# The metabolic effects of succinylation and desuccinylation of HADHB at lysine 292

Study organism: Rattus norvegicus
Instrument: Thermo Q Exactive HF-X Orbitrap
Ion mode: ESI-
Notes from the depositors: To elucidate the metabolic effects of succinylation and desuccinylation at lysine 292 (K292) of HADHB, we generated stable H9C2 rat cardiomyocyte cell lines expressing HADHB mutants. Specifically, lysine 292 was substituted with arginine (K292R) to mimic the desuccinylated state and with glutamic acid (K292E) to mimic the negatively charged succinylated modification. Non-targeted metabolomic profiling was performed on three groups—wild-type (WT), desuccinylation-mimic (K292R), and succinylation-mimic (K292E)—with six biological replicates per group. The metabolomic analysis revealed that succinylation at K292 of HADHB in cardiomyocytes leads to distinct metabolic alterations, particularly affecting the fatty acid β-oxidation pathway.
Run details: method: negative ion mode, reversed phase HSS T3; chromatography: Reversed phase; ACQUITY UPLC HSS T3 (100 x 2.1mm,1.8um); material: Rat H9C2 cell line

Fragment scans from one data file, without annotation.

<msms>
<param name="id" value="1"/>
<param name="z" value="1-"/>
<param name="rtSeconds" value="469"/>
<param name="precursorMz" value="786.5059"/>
<mz>59.013 61.987 74.028 78.958 79.956 80.964 84.975 96.959 113.096 140.011 152.995 183.198 196.038 212.827 255.232 279.231 280.236 281.246 300.999 301.039 327.238 357.070 659.621</mz>
<RelativeIntensity>200 238 106 1000 136 224 112 366 102 102 237 121 198 96 133 747 125 503 224 191 134 125 104</RelativeIntensity>
</msms>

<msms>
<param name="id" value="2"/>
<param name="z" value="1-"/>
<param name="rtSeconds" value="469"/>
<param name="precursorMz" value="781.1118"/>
<mz>59.013 61.987 78.958 79.022 96.959 140.011 152.995 219.176 223.029 241.217 251.090 255.228 283.262 301.011 311.173 325.189 339.198 356.376 487.112</mz>
<RelativeIntensity>281 319 1000 125 188 174 345 128 198 249 135 223 230 462 253 188 182 146 121</RelativeIntensity>
</msms>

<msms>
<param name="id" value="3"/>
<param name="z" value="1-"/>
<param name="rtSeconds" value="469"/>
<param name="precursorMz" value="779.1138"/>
<mz>61.987 78.957 79.956 80.964 96.959 99.925 121.948 152.995 223.029 241.217 255.232 281.246 283.262 301.022 311.167 325.182</mz>
<RelativeIntensity>445 1000 212 205 690 376 186 313 408 408 328 210 297 506 331 319</RelativeIntensity>
</msms>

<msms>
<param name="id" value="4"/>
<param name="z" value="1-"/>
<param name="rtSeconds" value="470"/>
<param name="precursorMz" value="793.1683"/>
<mz>59.013 61.987 78.958 79.956 80.964 83.049 96.959 96.968 116.927 117.927 152.994 226.997 241.012 253.217 254.220 255.232 256.238 279.232 280.236 281.246 283.262 301.027 303.232 311.167 312.171 325.182 327.232 345.240</mz>
<RelativeIntensity>66 123 1000 65 70 58 166 61 246 79 351 74 69 290 159 398 58 535 160 65 64 126 199 166 62 85 85 57</RelativeIntensity>
</msms>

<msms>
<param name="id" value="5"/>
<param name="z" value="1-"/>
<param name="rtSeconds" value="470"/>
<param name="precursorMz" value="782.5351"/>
<mz>59.013 61.987 66.990 78.957 79.956 80.964 96.959 103.887 140.011 152.995 196.038 223.029 255.233 281.246 283.262 300.999 311.167 319.228 339.198 396.987 472.161 492.828 526.579</mz>
<RelativeIntensity>220 176 122 1000 142 245 270 131 268 505 145 150 626 227 504 243 204 157 156 135 146 160 150</RelativeIntensity>
</msms>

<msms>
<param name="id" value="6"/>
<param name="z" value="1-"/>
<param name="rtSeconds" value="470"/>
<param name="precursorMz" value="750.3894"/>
<mz>59.013 61.987 78.958 79.956 80.964 85.028 96.959 96.968 99.925 116.927 152.995 157.966 168.040 171.103 196.038 204.140 223.026 226.996 228.974 232.135 255.232 281.248 282.252 283.262 301.011 325.182 524.277 525.285</mz>
<RelativeIntensity>44 162 1000 41 35 31 63 132 105 86 114 49 45 53 33 46 84 126 52 53 115 118 34 57 97 38 233 60</RelativeIntensity>
</msms>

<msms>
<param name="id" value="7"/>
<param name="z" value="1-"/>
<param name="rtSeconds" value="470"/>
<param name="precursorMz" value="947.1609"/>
<mz>78.958 80.965 91.021 96.959 96.969 152.995 223.029 242.862 255.232 282.991 283.262 284.995 301.022 325.189 468.025 508.188 576.624 584.447</mz>
<RelativeIntensity>1000 226 196 187 241 604 556 198 217 369 426 231 880 239 231 202 227 252</RelativeIntensity>
</msms>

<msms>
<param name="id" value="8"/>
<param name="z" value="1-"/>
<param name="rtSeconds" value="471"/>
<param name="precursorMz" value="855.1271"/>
<mz>61.988 78.958 91.021 96.959 149.009 152.995 223.026 253.217 255.232 279.232 281.246 283.263 301.011 303.232 311.167 312.171 325.182 331.266 339.198</mz>
<RelativeIntensity>195 1000 139 260 160 546 187 178 447 195 246 818 490 289 468 177 277 426 295</RelativeIntensity>
</msms>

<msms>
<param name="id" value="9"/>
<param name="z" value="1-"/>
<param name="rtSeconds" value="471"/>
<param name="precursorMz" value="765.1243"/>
<mz>59.013 61.987 78.958 79.956 96.959 96.968 99.925 116.927 140.011 149.009 152.995 157.966 196.038 223.027 226.997 227.203 228.978 241.217 253.217 255.232 281.246 283.262 301.027 301.218 303.232 325.182 345.240 436.280</mz>
<RelativeIntensity>61 82 1000 29 53 140 90 45 64 40 85 31 29 99 132 33 29 28 101 63 58 73 50 54 54 45 53 36</RelativeIntensity>
</msms>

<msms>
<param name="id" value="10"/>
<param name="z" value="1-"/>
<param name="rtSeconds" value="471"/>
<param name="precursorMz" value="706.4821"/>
<mz>59.013 78.958 79.956 91.021 96.959 140.011 152.995 198.991 223.026 225.009 250.868 255.232 281.246 282.247 282.991 283.262 301.011 301.218 308.789 339.198 357.012 375.017 422.266 699.816</mz>
<RelativeIntensity>357 1000 137 410 416 186 428 131 573 168 124 407 333 153 251 210 449 386 149 333 157 175 180 133</RelativeIntensity>
</msms>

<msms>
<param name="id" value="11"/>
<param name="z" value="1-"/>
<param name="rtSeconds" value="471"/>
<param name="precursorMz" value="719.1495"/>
<mz>59.013 61.987 78.958 79.956 88.941 96.959 116.927 140.011 152.996 165.928 196.035 209.240 229.052 253.217 255.232 257.227 281.246 282.252 301.011 301.213 311.167 325.182 565.592</mz>
<RelativeIntensity>161 87 1000 98 51 199 55 92 282 60 58 51 47 81 144 63 195 110 148 90 70 88 57</RelativeIntensity>
</msms>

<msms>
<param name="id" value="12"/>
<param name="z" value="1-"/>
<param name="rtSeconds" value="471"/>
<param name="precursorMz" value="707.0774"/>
<mz>59.013 78.958 79.956 80.964 91.021 96.959 109.065 140.011 149.009 152.995 223.028 225.006 225.819 255.232 257.227 281.246 282.996 283.267 299.025 301.011 301.218 325.182 339.198 357.012 358.990 375.024 422.266 452.323</mz>
<RelativeIntensity>359 1000 210 141 706 227 130 130 148 365 591 269 130 163 133 327 420 354 163 480 323 127 232 227 143 173 214 117</RelativeIntensity>
</msms>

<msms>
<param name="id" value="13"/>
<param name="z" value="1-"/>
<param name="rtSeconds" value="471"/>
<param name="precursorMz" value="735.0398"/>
<mz>59.013 61.987 78.958 79.956 96.959 96.968 152.995 168.043 223.026 226.998 227.199 228.974 253.217 255.232 281.246 282.252 282.991 286.957 301.011 311.167 325.189 368.872 508.287 685.530</mz>
<RelativeIntensity>27 152 1000 17 22 67 42 204 34 70 24 17 19 24 24 19 17 15 40 17 16 13 16 55</RelativeIntensity>
</msms>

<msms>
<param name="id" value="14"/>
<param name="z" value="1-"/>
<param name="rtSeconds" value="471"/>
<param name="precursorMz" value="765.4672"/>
<mz>59.013 61.987 69.033 78.958 96.959 96.968 99.925 115.039 115.920 116.927 140.011 149.009 152.995 157.966 170.988 196.038 223.027 226.997 227.203 241.217 253.218 255.232 281.246 283.265 301.022 301.218 303.232 325.182</mz>
<RelativeIntensity>54 76 31 1000 35 136 141 32 31 56 74 31 73 37 34 39 89 159 47 35 158 88 53 110 62 43 62 48</RelativeIntensity>
</msms>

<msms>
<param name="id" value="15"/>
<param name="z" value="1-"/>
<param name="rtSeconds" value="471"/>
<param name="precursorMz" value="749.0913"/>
<mz>59.013 61.987 78.958 91.021 96.959 96.968 116.927 149.009 152.995 168.043 170.990 171.100 214.835 223.026 224.027 226.997 227.999 241.217 255.232 256.233 281.246 282.251 283.262 301.005 303.232 311.167 325.182 674.527</mz>
<RelativeIntensity>27 143 1000 56 34 74 23 47 106 41 24 42 21 94 28 129 32 37 99 35 130 92 35 42 32 43 32 24</RelativeIntensity>
</msms>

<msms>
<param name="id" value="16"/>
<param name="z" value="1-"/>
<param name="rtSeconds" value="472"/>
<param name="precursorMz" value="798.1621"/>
<mz>59.013 78.958 79.956 89.042 91.021 96.959 115.920 152.995 165.041 169.088 223.029 225.006 255.232 279.232 281.247 282.252 282.996 283.262 299.025 300.994 301.027 303.232 305.249 307.262 311.167 325.182 648.275</mz>
<RelativeIntensity>190 975 167 122 172 386 173 892 131 140 235 129 131 219 1000 302 117 326 167 141 150 203 643 124 175 127 141</RelativeIntensity>
</msms>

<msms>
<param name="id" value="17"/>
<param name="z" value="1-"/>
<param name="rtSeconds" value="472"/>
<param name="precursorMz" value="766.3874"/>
<mz>59.013 61.988 78.958 79.957 96.959 96.968 99.925 116.928 140.011 152.995 157.966 168.043 204.140 223.029 226.997 227.199 253.216 255.232 279.232 281.251 283.262 301.027 301.218 303.232 319.228 325.182 347.259 540.267</mz>
<RelativeIntensity>52 71 1000 36 67 147 171 94 48 79 50 37 40 91 95 34 136 100 45 50 65 68 48 135 36 52 39 47</RelativeIntensity>
</msms>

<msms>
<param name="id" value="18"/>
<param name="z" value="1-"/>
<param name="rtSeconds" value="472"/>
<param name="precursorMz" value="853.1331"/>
<mz>61.987 78.958 96.959 150.929 152.995 157.902 281.251 283.262 301.005 311.167 325.182 339.198 356.188 478.749 596.507</mz>
<RelativeIntensity>341 1000 204 180 324 200 399 354 565 653 387 292 188 197 220</RelativeIntensity>
</msms>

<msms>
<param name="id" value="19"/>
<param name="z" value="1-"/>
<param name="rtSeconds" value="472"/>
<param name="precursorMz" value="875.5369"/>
<mz>67.998 78.958 80.964 89.042 96.959 116.927 152.995 177.092 183.012 223.026 239.095 277.180 281.246 283.262 301.016 311.167 311.297 312.171 325.183 326.185 337.202 337.308 339.198</mz>
<RelativeIntensity>58 295 73 61 142 139 158 78 123 86 60 111 112 91 272 1000 105 96 465 82 96 379 739</RelativeIntensity>
</msms>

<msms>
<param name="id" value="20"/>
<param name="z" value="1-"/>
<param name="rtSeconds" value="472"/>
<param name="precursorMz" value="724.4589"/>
<mz>59.013 61.987 71.013 78.958 79.956 96.959 99.925 100.925 100.932 109.065 115.920 116.927 152.995 157.966 168.043 223.026 255.232 256.238 283.262 301.027 303.232 325.182 339.198 355.158 358.181 412.194 651.423 673.513</mz>
<RelativeIntensity>32 42 38 297 44 35 562 48 36 46 139 229 77 254 81 34 1000 113 48 43 43 84 77 88 102 30 71 33</RelativeIntensity>
</msms>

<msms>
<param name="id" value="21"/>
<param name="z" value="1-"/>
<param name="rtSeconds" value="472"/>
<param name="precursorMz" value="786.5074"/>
<mz>59.013 61.987 78.958 79.956 80.964 96.958 140.011 152.995 196.035 251.201 279.232 281.246 283.242 295.225 300.999 301.033 325.182 699.717</mz>
<RelativeIntensity>288 178 1000 129 212 506 310 420 180 144 994 535 131 149 148 202 131 132</RelativeIntensity>
</msms>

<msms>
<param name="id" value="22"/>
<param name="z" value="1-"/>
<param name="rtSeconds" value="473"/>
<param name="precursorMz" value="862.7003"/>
<mz>61.987 78.958 83.049 96.959 96.968 101.023 152.995 183.012 196.035 196.893 241.012 255.232 279.232 280.236 281.246 283.263 284.268 301.027 311.167 325.182 326.186 339.198 526.152 661.297 783.426</mz>
<RelativeIntensity>34 208 26 46 30 23 83 97 20 32 86 26 55 28 62 105 45 67 61 1000 126 195 24 24 20</RelativeIntensity>
</msms>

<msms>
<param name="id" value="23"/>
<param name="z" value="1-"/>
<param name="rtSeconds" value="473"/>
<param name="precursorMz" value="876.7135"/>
<mz>74.024 78.893 78.953 78.958 80.965 96.959 116.927 135.902 152.995 183.009 209.967 241.008 255.232 281.246 283.262 284.268 301.022 311.167 312.171 325.181 326.185 337.308 338.315 339.198 340.206 556.321 705.233 771.995</mz>
<RelativeIntensity>27 28 29 158 28 74 64 27 88 42 32 35 56 44 69 28 88 120 43 137 39 115 56 1000 96 36 35 30</RelativeIntensity>
</msms>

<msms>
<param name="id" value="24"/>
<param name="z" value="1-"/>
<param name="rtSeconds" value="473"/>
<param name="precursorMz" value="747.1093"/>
<mz>59.013 61.987 78.958 80.964 91.021 93.000 96.959 149.009 152.995 165.039 168.043 171.007 204.140 223.026 226.997 253.217 254.220 255.232 256.238 279.232 280.237 281.247 282.252 283.262 301.033 311.167 325.189 673.531</mz>
<RelativeIntensity>32 219 1000 41 76 31 54 78 249 54 76 34 64 178 196 80 53 460 104 286 273 743 96 39 39 65 37 40</RelativeIntensity>
</msms>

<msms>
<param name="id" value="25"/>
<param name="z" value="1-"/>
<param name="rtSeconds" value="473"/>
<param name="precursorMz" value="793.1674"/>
<mz>59.013 61.987 78.958 80.964 96.959 116.927 152.995 197.780 201.075 223.026 253.217 254.220 255.233 256.235 256.264 279.232 280.236 280.267 281.246 301.027 301.213 303.230 311.167 325.182 327.232 345.240 382.687 756.058</mz>
<RelativeIntensity>68 67 524 32 92 109 161 23 24 52 150 114 1000 117 24 279 58 36 56 62 26 117 55 62 38 27 24 23</RelativeIntensity>
</msms>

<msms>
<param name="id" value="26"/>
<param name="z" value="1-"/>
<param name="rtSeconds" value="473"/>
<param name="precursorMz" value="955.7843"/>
<mz>78.958 96.993 116.928 122.985 142.169 152.995 168.042 236.939 255.232 256.238 301.027 303.232 325.182 685.532 686.533</mz>
<RelativeIntensity>1000 22 24 23 25 19 532 22 420 35 52 28 37 329 69</RelativeIntensity>
</msms>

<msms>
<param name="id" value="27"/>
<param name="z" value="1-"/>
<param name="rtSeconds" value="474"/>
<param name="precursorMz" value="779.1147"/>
<mz>59.013 67.916 78.958 79.957 80.964 83.049 96.959 99.925 116.927 140.011 152.995 157.966 196.035 223.026 224.066 227.781 255.231 256.237 271.204 283.262 284.268 300.999 301.039 311.167 325.182 436.290 603.975 768.072</mz>
<RelativeIntensity>71 40 526 64 82 60 420 70 52 42 200 49 57 57 63 44 1000 183 46 971 153 84 88 70 55 53 40 51</RelativeIntensity>
</msms>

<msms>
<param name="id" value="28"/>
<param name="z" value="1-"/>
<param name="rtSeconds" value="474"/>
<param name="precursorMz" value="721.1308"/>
<mz>59.013 61.987 78.958 79.956 80.964 91.021 96.959 99.925 140.011 149.009 152.995 165.039 196.038 223.026 239.238 253.217 255.233 256.233 257.227 259.240 281.246 283.262 301.022 301.218 303.233 304.238 325.182 436.280</mz>
<RelativeIntensity>171 53 1000 116 71 287 154 56 199 94 255 105 130 234 50 68 505 48 89 55 200 87 105 246 441 62 114 97</RelativeIntensity>
</msms>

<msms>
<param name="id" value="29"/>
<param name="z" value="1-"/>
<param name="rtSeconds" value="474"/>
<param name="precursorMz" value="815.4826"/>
<mz>59.013 61.987 72.877 78.958 79.956 80.964 83.049 96.959 140.011 152.995 196.035 255.234 257.227 277.215 279.232 281.246 283.267 301.022 301.213 303.233 325.182 397.974 810.918</mz>
<RelativeIntensity>340 137 81 1000 178 152 98 280 153 608 107 401 92 678 240 253 191 261 263 715 151 115 106</RelativeIntensity>
</msms>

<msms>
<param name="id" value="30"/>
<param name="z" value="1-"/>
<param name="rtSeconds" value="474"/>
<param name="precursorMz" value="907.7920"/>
<mz>78.958 79.956 84.087 96.959 99.925 100.127 116.927 152.995 155.952 241.012 255.232 256.237 281.246 301.022 311.167 325.182 339.198 413.193 536.045 639.384 665.645 669.906</mz>
<RelativeIntensity>95 19 16 44 22 14 21 51 26 19 1000 112 22 42 23 40 27 17 17 67 18 16</RelativeIntensity>
</msms>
